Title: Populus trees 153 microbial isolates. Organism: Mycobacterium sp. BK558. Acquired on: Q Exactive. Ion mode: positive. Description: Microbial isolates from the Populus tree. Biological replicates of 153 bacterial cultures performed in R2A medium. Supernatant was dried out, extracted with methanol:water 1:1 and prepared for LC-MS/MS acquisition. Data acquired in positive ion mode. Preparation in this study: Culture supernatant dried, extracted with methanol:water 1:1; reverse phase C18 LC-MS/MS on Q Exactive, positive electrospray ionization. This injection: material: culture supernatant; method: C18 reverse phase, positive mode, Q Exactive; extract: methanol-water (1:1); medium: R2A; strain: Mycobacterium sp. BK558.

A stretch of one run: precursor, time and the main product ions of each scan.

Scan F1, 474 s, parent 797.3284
below 5% | 369.0404,599.1660
5-20% | 540.2094,567.2018,586.2159
above 20% of base peak | 539.2073,585.2130,797.3292

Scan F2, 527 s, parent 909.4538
below 5% | 397.0718,597.2003,627.1985,718.3965,865.4273
5-20% | 369.0768,679.3276,698.3411,775.4171,891.4435
above 20% of base peak | 651.3326,652.3356,697.3381,909.4537

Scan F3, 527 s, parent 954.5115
below 5% | 627.1989,698.3409
5-20% | 652.3358,679.3279,697.3386,775.4169,891.4439
above 20% of base peak | 651.3329,909.4543,910.4572

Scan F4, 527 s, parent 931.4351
below 5% | 177.0637,219.1105,235.1055,237.1211,415.0493,441.9806,518.1243,522.4359,575.1561,579.6998,590.1703,603.1526,619.1812,649.1806,667.1869,719.2621,720.3243,745.9341,913.4266,918.9897
5-20% | 719.3206
above 20% of base peak | 931.4362

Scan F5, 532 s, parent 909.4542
below 5% | 397.0724,597.2001,627.1981,680.3312,776.4220
5-20% | 369.0771,679.3295,698.3413,718.3958,775.4175,891.4425
above 20% of base peak | 651.3329,652.3365,697.3386,909.4548

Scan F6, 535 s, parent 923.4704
below 5% | 597.1995,651.3350,732.4128
5-20% | 369.0767,693.3458,712.3591,789.4319,905.4573
above 20% of base peak | 665.3486,666.3519,711.3549,923.4700

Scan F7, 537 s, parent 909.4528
below 5% | 107.9299,108.1360,157.9375,213.0903,222.2840,379.4512,386.0772,401.0793,425.8980,426.0487,644.3912,679.3259,698.3408,738.4446,865.4345
5-20% | 397.0711,652.3373,775.4158,891.4432
above 20% of base peak | 651.3326,697.3374,909.4546

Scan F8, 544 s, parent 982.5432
below 5% | 726.3760,803.4510,919.4755
5-20% | 680.3676,707.3604,725.3699
above 20% of base peak | 679.3643,937.4855,938.4885

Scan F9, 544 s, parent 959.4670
below 5% | 106.8649,393.1190,429.4977,515.6515,580.1253,598.3125,600.5172,616.2310,621.1639,711.0446,748.3569,941.4553
5-20% | 747.3521
above 20% of base peak | 959.4675

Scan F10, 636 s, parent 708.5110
below 5% | 439.2028,664.4578
5-20% | 496.2694,608.3940,663.4529
above 20% of base peak | 495.2659,551.3281,552.3312,607.3908

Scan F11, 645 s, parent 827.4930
below 5% | 158.9641,362.9270,760.4867
5-20% | 226.9514,708.5465
above 20% of base peak | 707.5433,827.4924
